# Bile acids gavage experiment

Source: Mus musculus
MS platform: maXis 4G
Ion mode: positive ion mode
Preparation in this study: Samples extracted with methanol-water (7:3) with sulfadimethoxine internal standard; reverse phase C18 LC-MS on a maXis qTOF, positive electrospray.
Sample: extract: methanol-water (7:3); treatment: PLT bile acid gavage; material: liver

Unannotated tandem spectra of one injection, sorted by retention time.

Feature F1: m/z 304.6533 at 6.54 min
104.112 420, 105.075 202, 112.997 188, 125.003 230
136.934 116, 149.013 111, 163.011 101, 167.026 195
172.953 114, 181.025 91, 184.073 999, 185.072 110
190.965 234, 192.961 132, 198.969 248, 210.970 140
216.980 477, 228.978 161, 240.104 135, 246.986 277
254.997 96, 296.052 88

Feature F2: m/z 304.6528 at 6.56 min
91.058 75, 95.094 65, 104.110 282, 105.073 74
125.003 71, 131.000 82, 136.934 101, 149.016 91
154.942 89, 161.102 60, 172.952 98, 184.075 999
185.075 78, 190.967 197, 198.969 128, 216.980 208
226.013 73, 228.978 223, 241.011 62, 244.019 62
246.992 107, 287.120 62

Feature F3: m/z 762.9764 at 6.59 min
104.111 788, 105.114 30, 184.073 31, 459.245 122
460.249 28, 478.322 46, 496.340 136, 497.345 27
510.347 26, 515.310 188, 515.813 94, 516.318 33
518.318 999, 519.321 203, 520.326 26, 762.978 380

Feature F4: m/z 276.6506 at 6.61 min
104.112 648, 105.120 91, 112.996 149, 125.001 199
131.005 86, 136.932 233, 149.013 310, 181.030 195
184.074 999, 185.080 95, 190.964 133, 192.959 93
198.972 142, 199.976 105, 210.969 106, 214.943 104
216.976 707, 228.978 243, 231.111 78, 245.023 101
246.994 114, 254.013 82

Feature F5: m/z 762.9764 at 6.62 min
104.111 765, 105.116 114, 184.073 195, 459.244 110
496.333 89, 497.329 39, 515.309 28, 516.301 39
518.316 999, 519.321 244, 760.564 56, 762.980 36

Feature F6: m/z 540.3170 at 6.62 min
86.099 35, 104.111 999, 105.111 44, 146.985 49
184.073 219, 240.095 88, 313.270 44, 339.287 40
363.288 59, 459.247 76, 478.255 39, 478.326 91
483.243 163, 485.266 52, 496.333 33, 497.190 32
499.213 40, 502.291 35, 509.265 38, 518.312 75
528.344 54, 540.310 61

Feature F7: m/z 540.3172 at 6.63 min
104.112 999, 105.115 56, 146.981 106, 184.073 531
240.097 71, 339.290 98, 363.281 59, 459.243 93
478.323 112, 479.331 49, 483.242 266, 484.248 70
485.261 240, 496.328 68, 497.194 82, 499.210 91
502.284 67, 509.268 48, 518.322 49, 528.290 48
528.344 148, 540.314 84

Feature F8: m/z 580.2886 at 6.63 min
104.112 999, 105.115 106, 112.990 67, 184.073 441
185.077 68, 198.969 84, 216.977 261, 240.099 73
246.993 90, 254.997 81, 262.081 102, 415.184 61
420.192 59, 431.181 59, 449.202 114, 467.201 89
478.262 189, 478.327 57, 479.265 66, 498.210 78
534.276 211, 535.274 65

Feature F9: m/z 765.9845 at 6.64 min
104.112 812, 105.112 54, 137.006 49, 143.081 50
184.074 225, 185.078 60, 381.150 50, 437.198 90
459.235 64, 460.249 58, 496.340 323, 497.346 67
518.321 999, 519.337 103, 520.326 59, 520.367 59
522.355 154, 542.336 54, 544.328 66, 546.280 47
546.357 46, 577.194 45

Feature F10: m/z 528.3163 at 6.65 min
86.102 58, 104.111 999, 105.116 92, 146.984 67
184.074 508, 185.080 165, 186.082 104, 240.100 465
313.272 216, 339.289 261, 340.291 82, 356.289 59
385.275 87, 386.278 60, 387.289 195, 388.299 59
459.244 180, 478.331 193, 485.257 129, 496.341 64
504.351 69, 518.324 105

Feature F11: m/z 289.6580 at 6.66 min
86.101 144, 95.090 91, 104.111 405, 112.996 135
124.999 221, 136.935 94, 149.012 164, 162.952 73
167.024 70, 167.039 96, 172.956 113, 180.958 65
181.027 123, 184.075 999, 190.965 194, 198.970 150
216.978 178, 228.978 238, 234.990 75, 240.103 153
244.032 65, 256.001 98

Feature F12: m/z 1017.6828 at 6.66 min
104.111 447, 146.984 41, 184.074 999, 185.073 67
459.245 105, 460.279 49, 496.336 952, 497.337 194
510.354 43, 518.318 734, 519.288 68, 519.334 208
520.338 102, 522.352 701, 523.359 185, 524.364 67
542.326 99, 544.335 105, 861.876 43, 1013.643 41
1014.673 78, 1017.692 304

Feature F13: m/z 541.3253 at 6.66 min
86.102 60, 104.112 422, 146.985 831, 147.987 31
162.947 22, 164.991 41, 184.075 764, 185.077 28
240.098 69, 337.277 30, 339.288 541, 340.285 29
361.271 50, 478.332 31, 483.245 151, 484.251 69
485.130 24, 485.263 999, 486.265 81, 496.341 23
518.320 23

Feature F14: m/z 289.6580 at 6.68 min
104.111 596, 112.993 59, 131.006 135, 136.934 140
149.017 64, 163.013 69, 164.993 55, 172.954 130
181.029 65, 184.075 999, 185.078 59, 186.079 72
190.963 156, 192.951 75, 198.970 82, 210.971 94
213.956 88, 216.979 297, 228.982 185, 240.098 134
246.991 63, 274.011 90

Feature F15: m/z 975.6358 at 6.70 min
104.112 318, 135.001 38, 184.074 188, 239.118 33
339.288 45, 478.333 63, 480.316 36, 496.254 34
496.282 42, 496.336 999, 496.401 48, 497.339 282
498.347 89, 502.281 50, 503.301 35, 518.317 67
522.345 111, 544.322 96, 545.321 37, 682.340 34
791.891 33, 875.710 34

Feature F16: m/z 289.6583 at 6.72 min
91.062 85, 104.111 546, 125.005 238, 131.004 142
149.010 148, 181.025 111, 184.074 999, 188.929 89
190.964 146, 198.967 130, 210.969 126, 214.939 159
216.976 350, 228.977 111, 237.993 99, 240.101 170
244.024 89, 246.994 87, 256.005 339, 258.014 107
270.966 84, 274.015 194

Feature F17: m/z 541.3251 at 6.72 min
86.102 30, 104.111 569, 146.984 65, 184.074 128
240.100 20, 339.288 79, 475.208 27, 483.247 42
485.261 999, 486.267 84, 504.274 22, 504.343 73
505.347 20, 511.793 20, 541.326 40

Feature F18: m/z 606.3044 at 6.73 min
104.112 999, 105.119 80, 147.985 48, 198.966 59
216.976 104, 240.097 64, 254.994 75, 273.005 72
300.045 53, 339.212 102, 340.230 80, 359.987 45
445.208 45, 457.199 54, 475.207 173, 476.218 56
501.226 156, 504.268 269, 505.279 86, 523.346 47
560.292 197, 561.307 61

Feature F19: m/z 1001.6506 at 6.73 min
86.102 25, 104.112 232, 105.114 28, 184.076 94
185.079 21, 482.355 22, 496.344 22, 518.312 57
520.338 29, 522.238 25, 522.276 33, 522.354 999
523.355 321, 524.368 51, 542.305 22, 544.334 185
545.346 25

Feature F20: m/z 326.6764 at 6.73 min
98.976 64, 104.111 298, 112.995 129, 125.001 132
131.002 75, 149.015 210, 165.033 64, 167.025 133
180.960 65, 184.073 999, 185.079 81, 198.971 68
216.979 260, 218.971 60, 228.978 266, 240.098 368
258.039 107, 263.901 85, 270.050 80, 296.059 105
314.075 64, 321.217 65

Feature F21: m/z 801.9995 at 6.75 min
104.110 496, 184.071 32, 485.266 79, 522.352 88
536.366 30, 542.327 29, 543.314 22, 544.335 999
545.338 235, 546.329 47, 802.002 65

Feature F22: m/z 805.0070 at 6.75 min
104.111 444, 105.115 36, 184.075 30, 485.259 83
486.255 30, 504.338 28, 522.353 88, 541.335 29
542.314 24, 544.334 999, 545.340 296, 546.333 43
802.007 39, 802.515 22

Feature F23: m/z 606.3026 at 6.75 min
86.101 54, 104.112 999, 105.110 46, 184.073 126
198.972 92, 216.975 139, 228.984 45, 254.994 44
273.007 40, 339.217 84, 341.214 43, 445.203 98
457.198 46, 463.205 93, 475.218 248, 476.212 87
485.263 107, 501.230 77, 504.276 184, 509.252 40
560.307 182, 606.306 78

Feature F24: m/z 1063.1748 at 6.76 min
104.112 322, 140.069 24, 485.271 32, 518.330 28
522.350 207, 523.357 68, 536.371 31, 544.335 999
545.270 23, 545.342 196, 546.343 49, 625.455 41

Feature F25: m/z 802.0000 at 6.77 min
104.111 757, 184.074 104, 485.255 43, 504.342 46
518.319 46, 522.033 40, 522.356 118, 523.338 42
544.333 999, 545.341 156, 566.316 71, 628.282 41
629.300 43

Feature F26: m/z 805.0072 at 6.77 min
104.112 690, 105.113 66, 184.073 212, 185.080 41
485.221 72, 485.265 155, 486.265 48, 520.321 43
522.346 162, 523.351 44, 542.327 43, 544.336 999
545.344 225, 546.320 51, 546.366 43, 560.324 39
566.317 47, 568.337 44, 712.351 42, 754.979 39
801.592 61, 802.506 46

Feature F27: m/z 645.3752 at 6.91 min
106.069 53, 122.065 84, 124.080 40, 140.073 110
152.074 159, 184.075 38, 188.093 497, 189.095 33
206.103 199, 220.038 111, 276.061 43, 283.019 58
294.071 89, 341.304 999, 342.307 233, 343.306 48
542.317 125, 543.328 56, 560.330 215, 561.335 49
590.355 43, 608.346 42

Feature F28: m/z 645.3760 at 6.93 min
94.070 30, 106.071 36, 122.065 72, 134.063 79
140.071 108, 152.072 238, 170.083 52, 188.092 423
189.096 36, 206.101 132, 220.038 106, 276.062 47
283.018 39, 294.073 78, 341.303 999, 342.307 254
542.320 108, 543.325 46, 560.335 171, 561.338 80
562.332 30, 590.343 29

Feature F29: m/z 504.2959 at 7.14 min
120.967 271, 145.992 54, 164.014 49, 176.992 146
195.004 230, 266.139 39, 267.262 40, 285.274 39
341.301 374, 342.299 125, 343.303 63, 359.155 39
364.919 41, 381.257 84, 381.296 90, 414.828 39
443.240 96, 443.276 49, 444.242 37, 461.262 999
462.256 145, 478.235 45

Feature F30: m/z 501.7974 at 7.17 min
97.104 34, 146.011 46, 164.011 89, 175.037 44
184.077 44, 195.008 38, 222.900 33, 227.021 34
263.141 59, 313.108 41, 341.298 158, 362.209 34
381.299 103, 392.881 34, 426.953 49, 443.255 186
458.203 47, 461.262 999, 462.266 157, 464.295 40
468.008 42, 498.307 34

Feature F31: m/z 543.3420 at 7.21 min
86.103 53, 104.112 698, 105.114 33, 146.985 47
240.102 26, 341.307 75, 487.285 999, 488.294 107
506.304 27, 506.366 87, 507.370 30, 513.814 26
543.350 84

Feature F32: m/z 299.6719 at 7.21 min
102.929 63, 104.112 523, 112.992 162, 131.000 179
136.943 59, 149.015 135, 166.067 55, 167.028 112
172.955 175, 184.075 999, 190.966 154, 192.963 84
198.973 56, 216.983 235, 228.982 163, 240.005 72
240.051 55, 240.097 92, 246.997 69, 255.000 66
261.135 56, 270.044 69

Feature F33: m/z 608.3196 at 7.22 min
104.111 999, 105.109 65, 180.970 82, 216.978 219
254.997 144, 258.031 78, 273.008 66, 314.054 107
465.236 110, 466.209 65, 477.237 202, 503.243 73
504.255 82, 506.264 124, 506.304 310, 507.283 123
507.316 91, 527.198 73, 562.268 66, 562.315 161
563.322 80, 608.323 83

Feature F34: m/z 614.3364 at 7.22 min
104.111 587, 124.997 56, 140.061 52, 140.079 58
146.987 278, 184.071 179, 286.060 70, 341.315 97
432.860 53, 465.231 67, 487.280 999, 488.247 155
488.290 170, 489.296 54, 521.147 53, 524.362 53
546.354 378, 547.359 112

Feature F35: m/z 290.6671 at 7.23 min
104.111 288, 112.994 182, 125.003 136, 131.002 56
148.040 58, 149.012 82, 157.030 72, 162.945 69
168.082 72, 184.073 999, 188.934 61, 190.963 60
198.963 138, 207.899 61, 210.961 90, 216.985 169
228.976 136, 240.029 116, 244.024 106, 246.988 56
272.989 75, 286.855 62

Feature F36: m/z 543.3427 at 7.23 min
86.102 23, 104.111 623, 105.115 22, 146.984 66
341.302 70, 487.277 999, 488.281 114, 506.357 68
507.364 27, 543.346 48

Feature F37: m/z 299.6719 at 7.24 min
86.103 165, 104.112 255, 112.995 269, 121.100 69
125.004 129, 131.010 89, 149.016 378, 167.024 75
172.951 75, 184.077 999, 185.074 74, 190.961 125
198.974 105, 210.972 152, 216.961 71, 216.979 161
228.978 148, 240.099 224, 246.988 141, 254.993 100
258.044 164, 296.055 205

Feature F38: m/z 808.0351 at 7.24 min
104.113 434, 105.109 83, 184.075 523, 229.157 49
314.989 49, 465.230 73, 487.296 72, 524.393 150
544.364 43, 546.355 999, 547.367 393, 548.352 102
568.280 42, 627.521 53, 630.312 42, 762.265 46
805.515 59

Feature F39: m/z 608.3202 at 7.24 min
86.104 103, 102.097 69, 104.114 999, 184.074 118
198.980 87, 216.979 235, 254.987 165, 293.167 64
296.058 89, 314.070 75, 324.158 69, 447.226 103
465.228 255, 477.236 187, 495.249 162, 503.247 187
504.262 94, 506.297 256, 507.293 122, 524.297 120
562.313 178, 608.320 230

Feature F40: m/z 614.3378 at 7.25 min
104.113 610, 105.109 110, 140.070 58, 146.984 84
149.136 54, 184.073 85, 197.067 56, 203.006 62
215.994 55, 233.022 67, 253.107 55, 290.027 55
314.164 52, 341.300 131, 460.210 50, 487.277 999
488.284 211, 489.291 51, 546.345 267, 547.358 98
550.803 52

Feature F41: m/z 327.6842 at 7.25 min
86.103 111, 104.112 237, 131.001 85, 139.001 73
149.011 149, 163.019 90, 167.021 83, 175.016 87
184.075 999, 184.990 82, 185.078 99, 192.955 75
198.972 94, 216.976 147, 224.107 80, 228.982 78
240.094 129, 244.028 190, 246.993 159, 258.049 103
296.057 100, 314.069 89

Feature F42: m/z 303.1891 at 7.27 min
86.099 128, 104.111 299, 112.996 215, 131.007 103
135.000 96, 149.015 144, 162.950 79, 163.021 106
172.951 84, 181.026 124, 184.076 999, 185.082 133
190.965 258, 194.956 118, 216.979 293, 217.979 66
228.980 247, 240.096 71, 244.026 84, 246.989 146
258.037 148, 263.903 59

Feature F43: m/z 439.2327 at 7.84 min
98.984 35, 124.077 42, 131.006 38, 149.017 39
155.011 72, 155.066 34, 195.068 34, 203.059 56
204.072 40, 238.885 42, 257.107 57, 319.194 251
320.195 90, 337.202 999, 338.209 290, 345.197 40
355.215 114, 356.214 37, 360.214 49

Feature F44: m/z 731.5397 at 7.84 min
184.075 480, 185.080 24, 377.264 999, 378.267 230
379.273 23

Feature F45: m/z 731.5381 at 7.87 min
184.074 630, 185.078 23, 377.265 999, 378.268 218
379.271 35

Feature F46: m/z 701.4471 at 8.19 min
184.074 999, 185.078 42, 339.285 29, 373.210 605
374.214 145, 375.222 25

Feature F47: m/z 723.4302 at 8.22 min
114.062 47, 125.098 47, 177.120 50, 184.073 334
185.077 71, 210.085 47, 263.127 44, 293.196 55
365.160 49, 373.210 999, 374.216 279, 383.238 44
394.283 126, 395.221 54, 413.258 53, 419.163 44
458.299 49, 542.466 92, 542.493 95, 543.486 83
666.472 97, 721.574 49

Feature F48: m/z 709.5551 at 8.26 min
164.079 56, 184.074 355, 185.075 66, 188.082 54
191.117 68, 237.103 71, 265.248 65, 293.148 57
299.202 78, 323.154 78, 351.140 86, 351.228 236
353.178 76, 353.264 938, 354.221 62, 354.274 224
379.279 999, 380.276 262, 381.286 121, 413.211 72
576.390 56, 675.357 65

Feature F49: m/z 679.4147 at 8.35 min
137.063 32, 184.075 196, 237.139 27, 252.100 31
266.184 29, 268.130 45, 302.895 30, 319.223 29
320.217 29, 321.247 63, 323.094 27, 323.151 33
323.214 39, 325.211 999, 326.213 165, 342.233 31
373.205 27, 374.215 78, 379.280 64, 405.148 27
478.332 51, 679.420 923

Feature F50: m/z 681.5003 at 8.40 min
90.047 66, 133.097 57, 158.095 58, 177.112 62
181.089 58, 184.075 316, 184.972 49, 263.163 62
277.143 81, 323.147 63, 323.177 54, 325.210 999
326.212 244, 327.135 79, 328.221 56, 339.222 122
349.208 57, 350.261 85, 375.224 207, 376.225 58
379.284 116, 679.423 165

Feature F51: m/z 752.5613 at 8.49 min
119.089 108, 120.978 73, 123.049 68, 146.981 122
147.106 62, 151.103 65, 161.128 58, 184.074 999
186.070 61, 197.082 78, 211.197 59, 213.110 59
224.081 60, 305.284 63, 325.210 71, 361.276 76
362.278 79, 389.300 61, 551.501 145, 573.483 66
666.474 74, 697.470 200

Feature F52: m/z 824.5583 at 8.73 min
86.100 80, 103.079 72, 113.061 56, 146.980 130
159.142 50, 181.098 59, 184.037 51, 184.075 999
306.030 49, 386.290 47, 524.369 49, 639.485 73
640.476 65, 643.457 48, 645.404 50, 645.492 48
757.562 54, 763.479 97, 764.501 81, 767.469 77
821.597 57, 822.555 64

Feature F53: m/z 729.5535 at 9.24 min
86.103 57, 95.089 43, 107.085 55, 125.001 81
157.091 43, 165.163 48, 177.123 53, 181.079 50
184.074 999, 190.135 45, 191.131 66, 195.112 87
303.182 58, 339.292 135, 365.300 101, 366.317 44
390.293 70, 393.291 47, 401.178 51, 545.500 53
667.477 44, 727.579 58

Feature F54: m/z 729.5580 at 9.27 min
133.088 52, 160.126 64, 172.103 68, 177.115 51
184.072 999, 185.076 113, 226.957 53, 243.121 56
251.126 54, 257.134 72, 333.223 49, 337.270 53
339.288 300, 340.286 47, 340.304 64, 341.304 78
353.151 53, 354.153 58, 355.176 49, 374.910 51
392.257 48, 587.541 56

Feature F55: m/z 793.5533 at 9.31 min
85.104 49, 99.087 49, 133.086 71, 146.982 63
147.102 92, 164.013 82, 184.074 999, 187.126 55
191.127 73, 225.252 45, 235.174 47, 270.970 46
291.220 50, 314.996 45, 339.225 49, 341.295 47
368.424 47, 497.185 47, 605.549 104, 651.527 100
723.509 48, 791.572 49

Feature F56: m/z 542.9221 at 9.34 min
124.055 273, 135.006 740, 170.091 287, 181.126 302
231.938 297, 257.262 316, 270.971 999, 293.140 269
311.297 292, 324.247 278, 540.530 297

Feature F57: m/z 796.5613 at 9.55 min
89.064 81, 123.047 40, 125.005 67, 133.089 104
134.098 43, 146.006 62, 146.982 99, 164.070 44
177.114 85, 178.167 44, 184.074 999, 185.077 115
199.100 79, 217.175 47, 271.147 81, 279.123 46
329.196 95, 339.288 41, 345.188 41, 399.135 43
655.561 110, 794.579 57

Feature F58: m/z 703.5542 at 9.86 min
101.098 44, 115.082 39, 135.119 59, 145.092 40
155.009 67, 184.037 64, 184.075 999, 185.079 137
199.095 53, 226.952 116, 299.110 51, 311.148 46
335.211 100, 336.216 42, 339.285 250, 340.293 122
561.536 40, 563.541 89, 642.538 39, 701.529 41
701.563 51, 703.557 137

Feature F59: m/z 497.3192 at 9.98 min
90.982 77, 121.109 62, 135.008 61, 137.093 60
158.967 348, 175.015 55, 179.068 108, 187.044 61
195.103 61, 208.053 61, 211.093 81, 226.950 67
251.160 56, 260.046 55, 277.137 82, 295.144 68
308.200 57, 323.137 74, 347.187 78, 494.565 82
497.322 999

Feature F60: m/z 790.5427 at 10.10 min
91.055 53, 93.075 58, 109.095 47, 136.004 49
137.059 88, 146.985 125, 164.010 157, 184.074 999
185.077 67, 209.065 65, 226.953 119, 287.133 44
356.268 48, 537.326 55, 559.496 63, 605.542 68
648.498 48, 649.513 195, 651.540 46, 786.603 64
787.503 61, 790.544 58

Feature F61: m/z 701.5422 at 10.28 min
90.985 51, 95.092 59, 119.087 52, 137.011 46
139.081 46, 147.121 52, 149.095 59, 158.966 58
174.083 47, 184.075 584, 197.084 51, 226.949 364
259.118 48, 293.127 51, 333.200 999, 334.210 145
335.213 300, 339.288 242, 359.055 46, 364.254 151
584.498 52, 701.545 453

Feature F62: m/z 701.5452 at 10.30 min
95.091 119, 109.105 93, 119.089 59, 135.005 90
155.016 58, 158.970 118, 171.175 63, 184.075 445
203.185 57, 226.950 295, 333.202 999, 334.207 159
335.220 310, 336.223 156, 339.293 62, 355.109 60
364.266 86, 402.319 76, 431.288 60, 513.465 63
699.534 59, 701.549 472

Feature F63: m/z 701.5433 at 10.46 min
135.005 51, 158.968 23, 184.075 101, 226.951 121
264.264 48, 270.975 20, 333.202 999, 334.206 131
335.217 205, 336.220 38, 339.292 28, 340.293 23
379.271 21, 699.541 30, 701.546 330
